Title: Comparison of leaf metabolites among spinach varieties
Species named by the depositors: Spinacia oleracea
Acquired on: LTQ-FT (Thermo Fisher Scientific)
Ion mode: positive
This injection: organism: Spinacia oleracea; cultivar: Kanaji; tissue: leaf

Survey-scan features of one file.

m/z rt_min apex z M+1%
706.452 26.86 1.4e4 - -
1252.595 26.89 4.4e4 - -
1103.526 26.89 2.8e4 1 58
825.427 26.89 2.7e4 - -
957.468 26.89 2.5e4 1 46
1018.451 26.89 1.7e4 - -
198.185 26.99 1.2e4 - -
188.019 26.99 8.5e3 - -
377.041 27.03 4.6e4 1 19
260.542 27.03 4.3e4 - -
260.548 27.03 4.0e4 - -
142.097 27.03 3.9e4 - -
260.550 27.03 3.7e4 - -
260.543 27.03 3.3e4 - -
520.592 27.03 1.5e4 - -
1041.118 27.06 4.7e4 1 42
759.401 27.09 3.5e4 - -
540.066 27.09 2.7e4 2 71
249.206 27.09 1.5e4 - -
521.065 27.09 1.4e4 - -
810.433 27.09 1.1e4 - -
1129.365 27.12 2.1e4 - -
380.028 27.12 7.2e3 - -
649.701 27.15 1.4e4 - -
541.281 27.15 1.4e4 - -
706.270 27.15 1.2e4 - -
810.399 27.15 1.1e4 2 107
776.897 27.18 1.8e4 - -
649.287 27.21 3.4e4 - -
706.544 27.26 3.0e4 - -
777.097 27.26 1.2e4 - -
609.301 27.26 7.6e3 - -
706.726 27.29 3.9e4 - -
236.184 27.29 3.0e4 - -
1107.921 27.29 2.0e4 - -
637.261 27.32 2.2e4 2 54
706.816 27.32 1.6e4 - -
1236.069 27.35 3.5e4 - -
657.775 27.35 3.4e4 2 91
812.415 27.35 3.3e4 - -
